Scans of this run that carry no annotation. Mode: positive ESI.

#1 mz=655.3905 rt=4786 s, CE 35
strong (>30%): 490.7052 491.4731 636.7634 637.6144
medium (5-30%): 249.1331 271.0919 287.2966 347.3746 353.3660 371.2063 416.0235 423.3449 443.3926 451.2599 469.2053 511.0507 537.2021 555.3142 578.2266 588.4984 592.2387 595.5057

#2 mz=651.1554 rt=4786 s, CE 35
strong (>30%): 271.0244 519.1044
weak (<5%): 403.0402 433.1276 475.1636 501.1258 565.0988 632.4580 633.3906

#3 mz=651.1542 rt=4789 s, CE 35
strong (>30%): 271.0342 519.0946
medium (5-30%): 433.0626
weak (<5%): 403.1140 475.2384 501.2280 565.2220 633.2458

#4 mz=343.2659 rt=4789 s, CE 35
strong (>30%): 325.1866
weak (<5%): 307.2018 314.3423

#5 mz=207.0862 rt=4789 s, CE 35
strong (>30%): 128.9361 133.0159 151.0328 189.0125
medium (5-30%): 68.9070 88.9248 110.9666 145.0468 146.8366 149.0054 176.0301 177.1320 179.0026
weak (<5%): 80.9423 82.9025 99.0128 123.0930 161.0997 164.9215 171.1008 175.1391 192.1229

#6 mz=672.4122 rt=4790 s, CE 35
strong (>30%): 338.0436 340.8813 391.3436 542.0056 546.7430 559.4212 587.1794 629.2934 654.4398
medium (5-30%): 223.1923 308.9041 327.3718 351.0870 386.2793 466.1490 545.1740 547.7169 598.7144 609.3942 640.6966 644.7158 653.7820

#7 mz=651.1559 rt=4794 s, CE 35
strong (>30%): 271.0264 519.1097
medium (5-30%): 564.9417
weak (<5%): 403.0579 433.1624 475.0943 501.2964 632.7418

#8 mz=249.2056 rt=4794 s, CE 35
strong (>30%): 172.8911
medium (5-30%): 100.9274 114.9514 117.0114 174.9779 230.9634
weak (<5%): 96.9114 114.1071 134.9283 151.0999 188.9990 191.0113 193.0731 203.1114 207.1945 219.0871 221.1434 239.8217

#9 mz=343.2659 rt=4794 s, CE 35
strong (>30%): 325.2067
weak (<5%): 243.2456 307.1898 314.3729 315.3433

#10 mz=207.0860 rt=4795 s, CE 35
strong (>30%): 128.9888 133.0141 151.0028 189.0860
medium (5-30%): 68.9834 88.9626 110.9931 145.1047 146.9019 175.0399 176.0877 177.1187 178.9792 192.0254
weak (<5%): 80.9048 82.9640 98.8996 106.9829 149.0222 161.0805 165.1128 171.0753

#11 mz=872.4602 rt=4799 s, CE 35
strong (>30%): 657.3167 675.3217
medium (5-30%): 425.0082 499.4056 547.2995 565.2564 583.3694 611.3500 639.2401 814.3535 819.3124 829.3637
weak (<5%): 407.1816 409.1895 500.4410 501.5466 537.6618 559.4820 655.3190 801.3794 828.0381 840.5958

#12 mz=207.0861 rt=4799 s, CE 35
strong (>30%): 128.9646 151.0061 189.0521
medium (5-30%): 68.9407 89.0065 111.0031 133.0188 144.9788 146.8412 175.9972 176.9856 179.0667
weak (<5%): 82.9859 99.0048 137.0901 148.9757 161.0579 165.0859 165.9677 175.0112 190.9557 192.1426

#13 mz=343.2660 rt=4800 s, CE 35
strong (>30%): 325.1884
weak (<5%): 123.0011 151.0505 243.0951 307.2257 315.3815

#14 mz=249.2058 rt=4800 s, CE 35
strong (>30%): 114.8568 173.0107
medium (5-30%): 100.9667 116.9865 174.9818 231.0492
weak (<5%): 132.8761 188.9604 191.0332 192.9947 203.0666 207.1264 213.2285 217.1313 221.0441 234.1334

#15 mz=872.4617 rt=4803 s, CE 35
strong (>30%): 499.4274 639.4405 657.4459 675.3101
medium (5-30%): 478.2180 481.3198 501.3377 531.4169 539.4019 547.2161 591.5162 621.5538 710.4267 818.6179 819.4162 837.0880 840.5120 855.2107
weak (<5%): 407.4565 505.1083 557.3823 854.4138

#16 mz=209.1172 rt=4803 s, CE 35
strong (>30%): 168.0041 194.0242
medium (5-30%): 177.0544 181.0677
weak (<5%): 121.0404 149.0083 178.0977

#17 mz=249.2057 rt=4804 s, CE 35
strong (>30%): 172.9350
medium (5-30%): 114.8736 117.0296 174.9681 231.0487
weak (<5%): 101.1101 133.1077 151.1563 159.0735 184.9754 189.0442 191.0108 205.0645 207.1528 221.0831

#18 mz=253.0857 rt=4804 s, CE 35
strong (>30%): 151.0597
medium (5-30%): 129.0511 197.1667 224.2243 225.1621 235.1559 238.0507
weak (<5%): 105.0519 121.1459 125.0802 133.1124 151.8964 165.0345 175.0376 177.0278 179.1007 182.1612 183.2207 195.0731 207.1048 210.1759 211.1406

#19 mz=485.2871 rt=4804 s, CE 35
strong (>30%): 311.1909 367.0040 427.3953 467.2337
medium (5-30%): 221.1916 222.8333 257.0937 281.2248 292.8748 299.1610 329.1735 352.9780 371.3254 381.2341 397.3964 411.3704 413.3700 425.3888 428.8638 441.3197 448.6614 458.3496

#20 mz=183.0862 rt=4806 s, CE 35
strong (>30%): 147.0147 164.9203
medium (5-30%): 129.0289
weak (<5%): 69.0045 86.9413 99.0010 110.9957 141.9107

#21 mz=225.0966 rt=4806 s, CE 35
strong (>30%): 206.9413
medium (5-30%): 99.8571 104.8995 147.0595 165.0802 167.1118 169.0324 179.0601 183.1708 184.0150 188.9790 196.8622 207.9653 208.8405 210.1776
weak (<5%): 84.9676 108.9806 123.0229 141.0993 151.1598 155.0199 195.1590

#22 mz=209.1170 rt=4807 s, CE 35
strong (>30%): 168.0339 194.0581
medium (5-30%): 177.0128 180.9913
weak (<5%): 120.9433 149.0908 178.0115 191.1241

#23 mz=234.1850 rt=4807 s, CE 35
strong (>30%): 104.9543 121.9618
weak (<5%): 95.0395

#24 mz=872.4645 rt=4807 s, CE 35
strong (>30%): 499.5885 657.3393 675.3052
medium (5-30%): 331.2597 425.4038 481.0392 537.5865 547.3913 575.7281 621.4838 639.2751 710.1130 819.1154 855.3271
weak (<5%): 277.0713 394.9966 423.1860 506.0485 557.6961 565.0436 674.3445 836.7430

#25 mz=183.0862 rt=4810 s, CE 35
strong (>30%): 146.9787 164.9418
medium (5-30%): 128.9771
weak (<5%): 86.9955 98.9913 110.9309 141.9030

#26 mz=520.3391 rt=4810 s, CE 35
strong (>30%): 183.9812 502.3199
weak (<5%): 271.0486 272.0713

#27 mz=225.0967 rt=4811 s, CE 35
strong (>30%): 183.9985 207.0007
medium (5-30%): 105.0288 123.0408 137.1303 165.0617 166.9729 169.1606 179.0996 183.0724 189.0610 197.0588 208.1201 209.0967 210.1350
weak (<5%): 99.9995 109.0703 147.0499 151.1904 152.9495 155.0999 180.8869

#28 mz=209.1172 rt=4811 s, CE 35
strong (>30%): 168.0320 194.0243
medium (5-30%): 176.9957 181.0972
weak (<5%): 120.9736 148.9993 178.0721 191.0811

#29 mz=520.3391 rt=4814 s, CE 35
strong (>30%): 184.0310 502.3513

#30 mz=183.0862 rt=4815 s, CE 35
strong (>30%): 146.9704 164.9197
medium (5-30%): 129.0134
weak (<5%): 98.9907 111.0311 122.9849 141.9369

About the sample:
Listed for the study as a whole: Petroselinum crispum, blank sample
Acquired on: LTQ-FT (Thermo Fisher Scientific)
Sample: organism: Petroselinum crispum; treatment: greenhouse grown; cultivar: Paramount; tissue: shoot
Title: LC-MS analysis of parsley
